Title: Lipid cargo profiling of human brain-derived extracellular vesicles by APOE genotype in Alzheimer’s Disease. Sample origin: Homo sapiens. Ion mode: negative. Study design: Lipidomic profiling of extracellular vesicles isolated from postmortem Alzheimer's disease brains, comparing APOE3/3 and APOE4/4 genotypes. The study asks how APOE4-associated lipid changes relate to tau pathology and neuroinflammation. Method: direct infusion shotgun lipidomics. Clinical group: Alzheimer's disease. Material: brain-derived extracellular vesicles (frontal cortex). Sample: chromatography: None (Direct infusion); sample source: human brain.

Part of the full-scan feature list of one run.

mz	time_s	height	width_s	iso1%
714.499	52	1.0e5	21	-
960.937	52	8.4e4	30	-
872.567	56	8.2e4	6	-
602.520	59	1.1e5	3	-
826.941	59	7.6e4	13	-
918.669	60	9.8e4	5	-
771.534	62	4.4e5	119	-
792.938	62	8.2e4	52	-
873.680	62	8.2e4	21	-
631.509	62	7.7e4	18	-
870.552	62	7.6e4	16	-
660.554	62	7.6e4	4	-
782.568	62	7.1e4	25	-
845.537	62	7.1e4	10	-
679.508	62	5.2e5	163	-
700.485	62	1.0e5	34	-
753.506	62	8.4e4	68	-
760.551	62	8.0e4	24	-
899.531	62	7.2e4	18	-
836.619	62	7.1e4	3	-
854.522	62	6.9e4	10	-
808.528	63	1.3e5	34	-
681.579	63	7.2e4	34	-
769.536	63	1.4e6	163	-
738.541	63	4.5e5	163	-
793.536	63	2.8e5	63	-
826.490	63	1.2e5	164	-
854.502	63	1.1e5	13	-
754.554	63	7.4e4	11	-
763.570	63	7.4e4	24	-
709.442	63	7.1e4	11	-
868.952	64	7.0e4	28	-
709.945	66	7.3e4	8	-
725.940	67	7.9e4	6	-
728.524	67	7.0e4	20	-
819.553	67	1.0e5	26	-
791.542	69	1.2e5	18	-
851.660	69	8.0e4	3	-
797.566	69	1.1e5	21	-
754.517	69	8.7e4	24	-
741.473	69	7.0e4	4	-
576.955	71	7.1e4	12	-
675.942	72	7.6e4	6	-
726.481	73	7.9e4	5	-
668.576	74	8.0e4	32	-
935.671	75	8.3e4	22	-
867.522	75	7.0e4	3	-
795.598	75	1.1e5	13	-
727.493	75	9.9e4	84	-
817.505	75	8.3e4	54	-
581.435	75	7.7e4	25	-
556.305	76	7.9e4	21	-
802.522	77	1.7e5	31	-
687.546	77	7.5e4	49	-
850.637	77	7.0e4	7	-
594.379	78	8.5e4	50	-
832.514	78	7.9e4	22	-
631.509	78	7.3e4	23	-
930.636	78	7.4e4	4	-
580.363	78	7.2e4	57	-
756.519	80	7.6e4	34	-
868.535	81	7.6e4	7	-
631.545	82	9.0e4	39	-
845.631	82	7.2e4	7	-
721.504	82	7.0e4	12	-
819.536	83	8.1e4	3	-
657.579	84	8.3e4	82	-
714.499	84	8.2e4	38	-
641.351	84	7.3e4	9	-
736.990	85	9.6e4	5	-
681.525	85	8.5e4	19	-
628.564	85	8.3e4	17	-
660.555	85	8.0e4	24	-
851.660	85	7.0e4	6	-
560.591	86	9.5e4	31	-
802.522	87	1.7e5	33	-
835.648	88	8.9e4	22	-
784.508	89	1.2e5	21	-
855.506	89	7.5e4	28	-
763.570	89	7.4e4	38	-
602.520	89	1.3e5	52	-
821.858	89	7.9e4	55	-
794.568	90	7.6e4	5	-
850.637	91	9.3e4	13	-
728.524	92	8.6e4	7	-
643.555	92	8.4e4	12	55
760.552	92	7.5e4	38	-
581.435	92	7.3e4	13	-
710.974	94	1.1e5	8	-
875.931	94	8.1e4	9	-
680.512	94	2.7e5	164	-
889.673	94	1.4e5	27	-
745.560	94	1.3e5	13	-
914.586	94	8.5e4	6	-
799.552	94	7.7e4	14	-
930.636	94	7.6e4	9	-
934.540	94	7.6e4	28	-
601.461	94	7.1e4	37	-
700.485	95	9.2e4	13	-
821.518	96	8.5e4	56	-
725.940	96	7.5e4	14	-
753.505	97	7.6e4	14	-
830.554	98	7.2e4	23	-
780.569	98	1.6e5	27	-
822.634	98	9.4e4	63	-
873.680	98	8.5e4	18	-
840.534	99	1.3e5	94	-
729.564	99	8.9e4	64	-
918.670	102	8.8e4	5	-
847.647	103	9.3e5	163	-
797.566	103	1.4e5	25	-
802.520	103	1.4e5	3	-
745.559	103	1.2e5	6	-
838.525	103	8.3e4	13	-
772.536	103	7.1e4	4	-
942.928	103	7.0e4	10	-
781.521	103	7.0e4	28	-
812.582	103	7.0e4	7	-
754.517	105	7.8e4	29	-
687.545	105	8.5e4	42	-
681.525	105	7.0e4	10	-
845.631	106	7.2e4	19	-
585.435	106	7.2e4	7	-
772.522	107	1.1e5	16	-
673.264	107	3.1e5	158	-
710.472	107	1.1e5	27	-
682.508	107	8.3e4	53	-
827.523	107	7.8e4	5	-
694.476	107	7.4e4	20	-
715.571	107	7.0e4	5	-
875.614	109	7.2e4	5	-
752.560	109	9.6e4	14	-
853.580	110	9.0e4	14	-
828.578	111	7.6e4	41	-
816.533	111	4.0e5	163	-
918.665	111	1.2e5	60	49
602.529	111	9.5e4	16	-
830.519	111	8.9e4	34	-
868.607	111	7.6e4	4	-
729.564	112	7.9e4	6	-
835.569	112	7.4e4	20	-
832.645	112	7.3e4	36	-
736.989	113	8.0e4	25	-
854.522	113	7.4e4	4	-
562.588	113	8.0e4	13	-
626.952	113	7.3e4	7	-
676.949	113	7.3e4	10	-
727.475	116	9.5e4	25	-
671.268	117	8.8e5	176	-
714.302	117	7.4e4	18	-
922.658	117	7.9e4	55	-
832.645	119	7.3e4	7	-
710.973	119	7.9e4	20	-
791.542	122	1.2e5	14	-
752.559	123	1.0e5	8	-
736.989	125	7.6e4	13	-
819.553	126	9.6e4	39	-
694.475	126	7.5e4	12	-
854.522	126	7.3e4	8	-
710.974	127	8.9e4	28	-
826.560	127	1.1e5	16	-
822.635	127	9.5e4	6	-
799.551	128	8.0e4	10	-
828.578	128	7.8e4	5	-
594.380	128	8.7e4	24	-
709.442	128	7.0e4	9	-
795.598	129	9.2e4	29	-
809.939	129	9.1e4	15	-
850.636	129	8.9e4	27	70
580.363	129	8.8e4	18	-
851.528	129	7.9e4	14	-
560.591	131	1.0e5	27	-
558.594	131	9.5e4	4	-
562.588	131	8.3e4	8	-
900.527	134	8.0e4	40	-
802.522	134	1.6e5	30	-
792.556	134	1.5e5	6	-
853.510	134	1.3e5	31	-
727.493	134	1.1e5	23	-
769.519	134	1.1e5	14	-
791.542	134	9.0e4	6	-
763.570	134	8.9e4	7	-
681.525	134	8.1e4	8	-
785.512	134	8.0e4	4	-
630.208	134	7.9e4	47	-
736.406	134	7.3e4	21	-
700.485	134	7.1e4	6	-
806.548	135	1.5e5	28	-
653.493	135	1.0e5	7	-
729.545	135	7.8e4	7	-
935.671	135	7.5e4	7	-
676.949	135	7.2e4	10	-
660.555	136	8.3e4	39	-
835.569	136	7.2e4	11	-
753.505	136	7.1e4	26	-
764.556	136	2.0e5	34	-
772.523	136	1.3e5	7	-
922.658	136	1.0e5	20	-
797.566	136	9.7e4	14	-
823.566	136	8.2e4	57	-
